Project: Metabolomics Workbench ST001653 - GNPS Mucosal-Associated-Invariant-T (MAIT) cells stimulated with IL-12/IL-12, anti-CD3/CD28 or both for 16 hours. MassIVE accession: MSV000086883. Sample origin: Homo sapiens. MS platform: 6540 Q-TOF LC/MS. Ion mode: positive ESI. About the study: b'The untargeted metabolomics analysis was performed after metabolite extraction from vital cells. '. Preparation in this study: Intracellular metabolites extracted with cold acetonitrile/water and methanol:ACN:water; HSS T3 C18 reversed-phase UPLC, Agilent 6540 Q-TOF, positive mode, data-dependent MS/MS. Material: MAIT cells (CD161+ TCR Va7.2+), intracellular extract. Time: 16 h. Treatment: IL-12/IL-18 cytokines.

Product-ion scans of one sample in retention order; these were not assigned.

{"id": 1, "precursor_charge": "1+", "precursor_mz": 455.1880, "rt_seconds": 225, "mz": [112.0519, 149.9387, 149.9914, 197.0739, 245.7503, 248.8332, 248.9597, 249.0358, 289.7387, 327.3621, 327.3752, 333.0391, 359.3351, 359.8155, 359.8835, 385.8835, 421.7668, 455.1891], "y": [26, 48, 3, 12, 5, 3, 2, 7, 3, 19, 8, 6, 17, 36, 2, 29, 9, 100]}

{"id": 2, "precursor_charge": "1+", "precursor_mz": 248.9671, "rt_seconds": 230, "mz": [84.9600, 84.9965, 85.0695, 96.9600, 120.9209, 126.0336, 126.1011, 136.0616, 144.0504, 144.0703, 151.0458, 151.0768, 151.9207, 160.9115, 175.9906, 182.9375, 198.9288, 198.9886, 199.0081, 200.1591, 200.9254, 206.9798, 221.1185, 224.1297], "y": [53, 3, 6, 20, 9, 61, 2, 20, 9, 4, 33, 4, 37, 24, 16, 17, 100, 4, 3, 11, 40, 17, 6, 47]}

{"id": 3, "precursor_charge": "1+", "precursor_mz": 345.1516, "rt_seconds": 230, "mz": [73.0646, 73.0862, 75.0902, 102.0910, 131.9307, 136.0635, 136.1236, 148.0560, 186.9733, 229.2091, 255.2039, 288.8741, 288.9147, 302.1540, 302.6960, 302.7401, 315.9317, 323.2396], "y": [43, 5, 61, 50, 49, 100, 3, 23, 21, 8, 12, 41, 7, 20, 19, 2, 3, 5]}

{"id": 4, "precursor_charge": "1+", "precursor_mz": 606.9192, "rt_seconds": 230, "mz": [97.0287, 97.0803, 136.0601, 136.1024, 149.0137, 225.1021, 232.0825, 307.3825, 364.0256, 370.2723, 387.9594, 450.8145, 452.8066, 463.8755, 484.1357, 486.6653, 502.0087, 529.1213, 529.1683, 529.2322, 531.6257, 535.7991, 549.0968, 560.9065, 561.0270, 561.5659, 570.7816, 572.8694], "y": [100, 4, 83, 5, 6, 10, 27, 14, 12, 5, 19, 36, 42, 20, 11, 11, 13, 95, 20, 6, 52, 20, 18, 10, 5, 7, 9, 14]}

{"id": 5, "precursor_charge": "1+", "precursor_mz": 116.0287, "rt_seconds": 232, "mz": [71.9285, 71.9613, 73.0287, 74.9338, 89.9307, 90.9002, 91.1162], "y": [77, 5, 6, 52, 25, 100, 9]}

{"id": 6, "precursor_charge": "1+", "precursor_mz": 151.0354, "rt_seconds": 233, "mz": [66.0194, 66.9325, 67.9332, 68.9828, 69.0889, 70.9416, 70.9580, 70.9795, 96.8890, 104.9557, 110.0071, 110.9245, 112.0036, 122.9690, 122.9878], "y": [48, 23, 16, 100, 2, 22, 16, 45, 2, 20, 12, 11, 16, 4, 2]}

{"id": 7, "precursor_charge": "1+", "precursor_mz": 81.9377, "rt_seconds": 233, "mz": [75.5994, 81.9377], "y": [11, 100]}

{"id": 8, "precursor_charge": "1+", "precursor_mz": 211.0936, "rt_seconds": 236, "mz": [70.0637, 84.0779, 84.9595, 85.0086, 85.0309, 97.9903, 98.0475, 124.9904, 125.0212, 138.9634, 138.9985, 139.0144, 140.9554, 152.9771], "y": [14, 25, 100, 5, 2, 86, 4, 59, 5, 87, 9, 4, 24, 20]}

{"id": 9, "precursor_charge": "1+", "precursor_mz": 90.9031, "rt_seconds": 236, "mz": [70.3029, 77.0377, 77.0592], "y": [19, 100, 14]}

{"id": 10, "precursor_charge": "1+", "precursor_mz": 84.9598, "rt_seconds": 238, "mz": [61.9257, 61.9348, 61.9608, 84.9606], "y": [48, 26, 3, 100]}

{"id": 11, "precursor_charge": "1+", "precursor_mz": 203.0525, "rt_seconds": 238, "mz": [62.0568, 62.9816, 63.0143, 72.0793, 81.0703, 84.9602, 84.9924, 127.1627, 130.8833, 130.9163, 141.9334], "y": [14, 100, 4, 65, 46, 33, 3, 12, 23, 2, 13]}

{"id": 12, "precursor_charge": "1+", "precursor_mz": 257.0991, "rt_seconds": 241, "mz": [70.0695, 70.0945, 84.9588, 84.9989, 97.0280, 97.0782, 109.0793, 127.9932, 176.1446, 176.1836, 198.9306, 239.8223], "y": [27, 3, 35, 2, 100, 10, 13, 58, 71, 7, 48, 11]}

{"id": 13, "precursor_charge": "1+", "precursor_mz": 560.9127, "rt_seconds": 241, "mz": [112.0485, 136.0604, 136.1268, 217.0440, 217.0622, 248.0792, 298.1111, 366.9061, 419.7225, 429.8959, 461.7325, 461.7944, 484.9015, 516.9548, 524.6598, 525.6497, 554.6921, 558.3724, 560.9163], "y": [23, 100, 2, 5, 2, 19, 21, 6, 42, 7, 15, 3, 7, 6, 18, 17, 8, 6, 29]}

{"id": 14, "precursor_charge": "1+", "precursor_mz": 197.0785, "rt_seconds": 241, "mz": [70.9507, 71.1045, 96.9608, 97.0031, 107.9423, 107.9737, 116.9198, 120.9524, 121.0103, 129.0679, 129.0899, 138.9665, 141.1694], "y": [28, 3, 35, 3, 36, 3, 26, 100, 4, 21, 3, 42, 7]}

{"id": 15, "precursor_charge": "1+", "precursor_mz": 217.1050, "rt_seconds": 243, "mz": [60.0448, 60.0771, 60.0870, 70.0664, 70.0825, 84.9595, 85.0116, 118.9206, 132.0998, 136.9289, 136.9804, 148.8173, 152.9024, 152.9435, 152.9722, 176.8536, 176.9100, 217.1036], "y": [65, 5, 3, 17, 4, 100, 4, 29, 21, 62, 4, 7, 35, 2, 2, 31, 3, 56]}

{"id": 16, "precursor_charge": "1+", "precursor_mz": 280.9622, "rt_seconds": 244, "mz": [62.9811, 74.9294, 74.9672, 100.9350, 115.9569, 122.0522, 136.0604, 136.0944, 148.0603, 176.0702, 176.1072, 198.9266, 199.0572, 199.1165, 199.2240, 204.8862, 214.0878, 218.8833, 224.9022, 232.8651, 234.9426, 238.1099, 239.8534, 246.1509, 249.2257, 263.1338, 273.8636, 278.2685], "y": [16, 86, 4, 15, 47, 9, 100, 7, 32, 82, 9, 22, 7, 13, 7, 25, 8, 19, 36, 42, 20, 14, 12, 7, 15, 6, 20, 4]}

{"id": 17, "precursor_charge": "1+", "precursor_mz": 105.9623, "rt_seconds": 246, "mz": [65.0387, 66.9309, 66.9655, 67.8940, 67.9348, 67.9509, 67.9825, 80.0475, 92.0480], "y": [86, 81, 8, 22, 100, 17, 3, 18, 39]}

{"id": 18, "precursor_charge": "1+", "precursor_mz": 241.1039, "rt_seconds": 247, "mz": [67.0533, 67.0850, 74.9291, 82.9417, 82.9711, 88.9802, 89.0194, 91.9447, 96.9627, 97.0055, 123.0783, 123.1106, 136.9293, 136.9535, 136.9887, 164.8732, 201.8542, 217.8991, 223.0952, 223.1489], "y": [56, 3, 65, 69, 8, 50, 3, 4, 62, 5, 79, 10, 100, 12, 5, 23, 23, 62, 44, 4]}

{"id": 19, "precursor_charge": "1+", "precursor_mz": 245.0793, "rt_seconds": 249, "mz": [119.0348, 119.0802, 130.8851, 134.8922, 144.9168, 144.9707, 145.0022, 156.9932, 157.0271, 159.0288, 159.0857, 170.9065, 184.9220, 186.7825, 188.9036, 188.9306, 209.8700, 215.0864], "y": [57, 5, 4, 18, 100, 6, 3, 53, 4, 84, 5, 37, 30, 2, 44, 10, 39, 42]}

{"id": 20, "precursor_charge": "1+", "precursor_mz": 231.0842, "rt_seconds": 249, "mz": [112.8957, 122.0694, 131.9261, 132.1003, 132.1590, 132.9012, 150.9143, 151.0102, 151.9159, 152.0142, 156.8938, 171.9379, 173.1454, 182.9357, 182.9815, 183.9341, 231.0833], "y": [37, 39, 15, 100, 7, 64, 75, 18, 21, 12, 41, 63, 35, 66, 4, 66, 46]}

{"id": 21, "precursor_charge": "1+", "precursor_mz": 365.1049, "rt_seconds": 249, "mz": [108.0461, 203.0517, 203.0969, 207.8577, 282.8817, 282.9166, 282.9472, 282.9764, 284.8887, 314.0859, 314.1227, 323.1021, 347.8609, 349.9381, 350.7806], "y": [18, 65, 5, 100, 67, 6, 3, 3, 17, 26, 3, 15, 10, 9, 29]}

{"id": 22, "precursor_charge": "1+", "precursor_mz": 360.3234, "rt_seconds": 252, "mz": [125.1253, 151.0078, 180.8418, 183.0121, 212.9576, 221.8781, 242.8342, 259.8008, 283.8203, 285.0403, 325.8089, 331.8003], "y": [15, 18, 26, 7, 13, 14, 100, 4, 45, 9, 9, 48]}

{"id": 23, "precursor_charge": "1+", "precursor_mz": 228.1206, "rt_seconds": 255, "mz": [82.0661, 82.0961, 84.9594, 85.0013, 137.9272, 145.9099, 145.9452, 145.9589, 177.0166, 183.1655, 213.0410], "y": [61, 5, 100, 4, 30, 59, 4, 4, 7, 12, 28]}

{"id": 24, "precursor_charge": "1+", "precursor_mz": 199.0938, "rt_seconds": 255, "mz": [62.0596, 71.0471, 96.9654, 98.9460, 99.0269, 102.0914, 112.9577, 114.9675, 114.9967, 115.9769, 138.9625, 169.9737], "y": [26, 24, 13, 34, 37, 100, 19, 41, 4, 19, 5, 12]}

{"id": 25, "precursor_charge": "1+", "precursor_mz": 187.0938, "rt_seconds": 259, "mz": [62.9286, 74.9319, 74.9814, 84.0787, 84.0939, 84.9577, 84.9860, 89.9576, 90.0050, 100.9570, 100.9837, 101.0115, 101.9543, 105.0107, 115.9799, 116.0027, 122.9660, 128.9393, 128.9818, 130.8869, 135.0573, 164.8287], "y": [19, 32, 2, 55, 11, 49, 4, 35, 15, 100, 9, 4, 6, 57, 6, 5, 53, 80, 4, 13, 2, 7]}

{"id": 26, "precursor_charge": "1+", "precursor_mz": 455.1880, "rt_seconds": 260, "mz": [68.0271, 68.0607, 76.9249, 182.0700, 199.0130, 315.0173, 327.7907, 367.7878, 373.7926, 379.8387, 398.1914, 398.2597, 398.2780, 398.8890, 423.5152, 455.1909], "y": [89, 7, 4, 60, 13, 14, 33, 50, 35, 28, 100, 10, 6, 9, 17, 61]}

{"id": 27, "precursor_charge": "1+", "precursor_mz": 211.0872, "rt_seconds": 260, "mz": [82.9501, 122.9695, 123.0342, 125.1696, 135.8639, 135.9228, 138.9641, 139.0157, 181.2058, 194.0384, 194.9053, 194.9555], "y": [97, 100, 3, 13, 99, 5, 88, 6, 37, 11, 49, 4]}

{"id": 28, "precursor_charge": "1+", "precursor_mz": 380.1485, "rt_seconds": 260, "mz": [97.0276, 97.0579, 97.0740, 115.9011, 162.1640, 170.8182, 240.0439, 252.9458, 260.8332, 264.1795, 274.2832, 289.3150, 304.7993, 304.8564, 311.8449, 311.9215, 344.8344, 367.3861], "y": [69, 6, 4, 4, 14, 8, 40, 43, 18, 3, 2, 35, 55, 5, 100, 6, 33, 8]}

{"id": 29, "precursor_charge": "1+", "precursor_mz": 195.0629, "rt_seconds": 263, "mz": [84.0552, 85.9474, 85.9948, 94.0359, 108.9620, 115.1090, 134.9167, 134.9404, 134.9843, 151.8626], "y": [4, 100, 8, 23, 29, 8, 53, 17, 2, 56]}

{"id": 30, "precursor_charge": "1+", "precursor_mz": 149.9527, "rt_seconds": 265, "mz": [64.9367, 66.0180, 66.9341, 68.9810, 70.9770, 71.0312, 78.9525, 104.9594, 107.9561, 108.9232, 108.9340, 110.0070], "y": [7, 16, 21, 100, 10, 4, 17, 19, 5, 6, 4, 22]}

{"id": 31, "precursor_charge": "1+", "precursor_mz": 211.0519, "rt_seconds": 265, "mz": [84.9593, 115.9470, 120.9533, 121.0013, 121.0136, 121.1559, 125.9133, 125.9403, 130.9227, 130.9521, 140.1050, 140.9585, 152.9790, 153.0150, 153.0325, 164.9218, 164.9595], "y": [96, 64, 100, 8, 3, 10, 96, 12, 93, 12, 6, 50, 78, 9, 6, 64, 4]}

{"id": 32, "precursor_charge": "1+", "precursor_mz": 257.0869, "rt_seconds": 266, "mz": [74.9306, 74.9693, 83.0603, 111.8687, 111.8885, 111.9258, 147.8360, 171.0524, 172.8696, 180.0323, 180.1738, 182.0919, 190.9198, 190.9931, 198.9300, 200.9252, 200.9648, 216.8183, 216.9515, 232.1933, 242.1477], "y": [60, 4, 33, 77, 16, 3, 3, 33, 4, 4, 20, 15, 24, 24, 100, 31, 3, 17, 2, 12, 9]}

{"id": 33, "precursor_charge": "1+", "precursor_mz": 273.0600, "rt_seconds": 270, "mz": [84.9602, 88.8717, 121.0893, 126.9743, 136.1024, 136.9303, 136.9805, 156.8868, 192.0821, 219.7643, 238.8409, 258.1725], "y": [68, 15, 31, 19, 16, 100, 9, 22, 45, 34, 67, 27]}

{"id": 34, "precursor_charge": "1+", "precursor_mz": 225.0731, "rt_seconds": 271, "mz": [77.0472, 94.9750, 113.9636, 114.9456, 115.0078, 132.9044, 136.8667, 137.1463, 138.9624, 153.9109, 155.9736, 155.9948, 175.1422, 190.9299], "y": [30, 9, 13, 100, 4, 24, 41, 5, 28, 35, 10, 6, 6, 48]}

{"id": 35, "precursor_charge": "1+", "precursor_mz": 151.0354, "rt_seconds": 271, "mz": [66.0169, 66.9326, 66.9833, 67.0168, 68.9339, 68.9825, 70.9421, 70.9673, 83.9492, 104.9589, 104.9998, 105.0848, 110.0063, 123.0922], "y": [15, 6, 18, 9, 39, 27, 31, 3, 36, 100, 5, 6, 27, 23]}

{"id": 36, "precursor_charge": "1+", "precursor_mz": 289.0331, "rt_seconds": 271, "mz": [97.0289, 97.0751, 144.9221, 145.1740, 159.0118, 182.2199, 195.0402, 195.0816, 211.8772, 217.8605, 231.9133, 238.0932, 256.0327, 276.9400], "y": [100, 7, 57, 11, 8, 4, 32, 4, 22, 14, 38, 14, 18, 4]}

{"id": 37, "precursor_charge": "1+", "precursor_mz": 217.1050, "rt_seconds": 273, "mz": [76.9317, 76.9584, 76.9676, 101.0420, 119.1225, 149.0704, 172.1315, 180.1920, 192.0906, 198.9300, 198.9899, 200.9167, 200.9613, 200.9761], "y": [83, 3, 5, 3, 7, 54, 40, 12, 23, 100, 13, 62, 8, 5]}

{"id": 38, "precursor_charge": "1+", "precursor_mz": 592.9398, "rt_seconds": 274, "mz": [136.0603, 137.0634, 147.9877, 164.0531, 174.0759, 330.3716, 427.9719, 442.3554, 446.8850, 446.9464, 462.7294, 462.8691, 495.7512, 514.2925, 528.6697, 537.8802, 541.7537, 557.7749, 560.9091, 561.4427, 561.6208, 562.9175], "y": [100, 16, 3, 6, 3, 5, 2, 20, 41, 4, 5, 12, 26, 2, 12, 24, 10, 3, 7, 3, 4, 6]}

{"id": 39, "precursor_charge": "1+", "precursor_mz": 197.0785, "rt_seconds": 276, "mz": [70.9499, 72.9366, 72.9647, 84.9580, 84.9805, 84.9988, 88.9775, 89.0061, 89.0292, 94.9661, 120.9880, 121.0098, 127.0550, 127.1034, 136.9032, 136.9436, 138.9641, 155.0832, 155.1269], "y": [37, 41, 3, 100, 11, 5, 62, 6, 4, 40, 65, 11, 64, 3, 40, 3, 71, 90, 6]}

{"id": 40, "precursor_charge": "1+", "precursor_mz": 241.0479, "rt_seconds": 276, "mz": [74.9285, 97.0308, 112.0479, 114.0671, 135.0544, 156.8872, 156.9309, 156.9459, 179.0324, 179.0632, 179.0963, 182.8045], "y": [96, 34, 11, 81, 45, 100, 6, 5, 81, 13, 9, 11]}

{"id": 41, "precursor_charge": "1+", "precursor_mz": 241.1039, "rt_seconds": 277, "mz": [62.0378, 84.9569, 84.9828, 134.0223, 134.0814, 135.0548, 136.9298, 141.9352, 167.1253, 172.8588, 201.1184, 204.9121], "y": [8, 70, 9, 100, 3, 67, 50, 3, 9, 17, 12, 28]}

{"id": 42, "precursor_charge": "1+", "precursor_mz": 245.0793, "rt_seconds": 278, "mz": [104.9628, 105.0119, 108.9619, 132.8858, 132.9320, 132.9478, 150.1870, 162.9018, 162.9142, 172.8591, 177.8655, 177.9017, 185.9070, 185.9726, 188.9048, 189.1165, 220.9121, 220.9973, 221.1370], "y": [88, 3, 79, 100, 7, 3, 4, 36, 17, 58, 14, 3, 43, 3, 54, 19, 32, 3, 4]}

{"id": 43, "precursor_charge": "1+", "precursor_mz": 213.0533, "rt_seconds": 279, "mz": [84.9606, 96.9273, 97.9434, 100.9890, 101.0171, 128.0698, 128.1003, 128.1138, 137.9606, 137.9917, 140.9153, 154.9747, 167.9755], "y": [64, 49, 37, 47, 4, 42, 7, 4, 17, 3, 100, 39, 7]}

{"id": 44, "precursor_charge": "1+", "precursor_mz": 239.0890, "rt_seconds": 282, "mz": [84.0965, 85.0642, 85.0935, 85.1047, 100.9305, 100.9491, 113.9581, 137.0620, 157.0411, 157.0922, 172.8614, 172.8972, 175.9133, 175.9350, 177.0257, 177.1244, 188.9880, 189.1696, 189.2032, 190.8486, 199.8834, 200.8594, 200.9120, 211.0864, 212.1169, 212.1967, 213.8831, 213.9584], "y": [6, 98, 5, 7, 63, 9, 10, 5, 100, 5, 55, 3, 21, 3, 3, 5, 6, 26, 3, 47, 39, 54, 4, 68, 60, 5, 47, 5]}

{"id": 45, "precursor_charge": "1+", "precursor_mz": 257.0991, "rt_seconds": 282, "mz": [72.0788, 80.8677, 84.9606, 86.9555, 86.9843, 87.0023, 96.9622, 104.1071, 121.0813, 139.8512, 139.8757, 170.9240, 171.0183, 184.1177, 198.9298, 198.9940, 225.0691, 239.7777], "y": [17, 7, 26, 100, 11, 6, 32, 69, 6, 20, 7, 22, 5, 8, 75, 4, 54, 10]}

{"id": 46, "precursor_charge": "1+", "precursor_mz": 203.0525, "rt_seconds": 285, "mz": [82.0116, 84.9587, 86.0965, 102.9679, 102.9967, 121.9544, 122.0109, 136.0592, 163.9156, 168.1043, 168.9873, 175.0651], "y": [21, 61, 100, 42, 3, 53, 3, 46, 49, 6, 18, 6]}

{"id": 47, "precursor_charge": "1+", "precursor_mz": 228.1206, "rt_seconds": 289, "mz": [71.9575, 74.9304, 84.9593, 86.0946, 86.9504, 109.0511, 112.8991, 112.9281, 113.9621, 115.0302, 115.0873, 115.1160, 128.0705, 138.9622, 140.8632, 147.9139, 147.9495, 152.9001, 152.9378, 156.8894, 157.8914, 169.8970, 182.9364, 182.9956, 183.0242, 185.0786, 188.8828, 198.9265], "y": [19, 12, 100, 68, 17, 41, 30, 5, 30, 4, 48, 3, 10, 21, 8, 44, 4, 36, 5, 78, 60, 47, 75, 6, 3, 28, 36, 46]}

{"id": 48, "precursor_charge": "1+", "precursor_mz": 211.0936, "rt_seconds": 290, "mz": [67.0136, 67.0404, 67.0595, 68.0293, 84.9575, 96.9621, 98.0338, 98.9937, 121.1481, 124.9662, 125.0136, 138.9640, 140.9568, 140.9917, 152.9772, 175.9696, 202.0379, 206.7858], "y": [92, 6, 5, 12, 60, 32, 11, 14, 16, 100, 5, 17, 93, 7, 50, 5, 28, 7]}

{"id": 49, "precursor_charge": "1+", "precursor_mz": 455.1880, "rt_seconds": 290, "mz": [93.9572, 246.1430, 246.1553, 307.1999, 312.9319, 331.9113, 333.8136, 333.8662, 333.9053, 335.1702, 336.8084, 342.6667, 361.8136, 361.8532, 372.7998, 374.2919, 384.7336, 414.9946, 415.0510, 455.1835], "y": [8, 7, 3, 5, 11, 6, 34, 4, 1, 17, 7, 33, 24, 4, 9, 9, 10, 35, 5, 100]}

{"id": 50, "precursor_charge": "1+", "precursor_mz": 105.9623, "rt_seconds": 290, "mz": [65.0382, 65.0717, 81.0575, 81.0831, 86.9083], "y": [100, 5, 42, 5, 4]}

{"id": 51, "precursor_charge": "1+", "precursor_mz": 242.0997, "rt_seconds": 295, "mz": [67.9542, 67.9746, 83.0843, 83.1196, 97.0065, 105.9482, 111.0452, 111.0658, 112.0350, 112.1087, 122.9109, 122.9713, 136.9326, 138.9830, 139.0979, 152.0286, 159.0732, 171.0629, 172.8630, 172.8989, 172.9163, 183.8710, 185.1313, 224.0865], "y": [9, 21, 43, 2, 5, 2, 62, 10, 12, 9, 100, 3, 40, 2, 7, 40, 13, 38, 75, 7, 4, 10, 12, 52]}
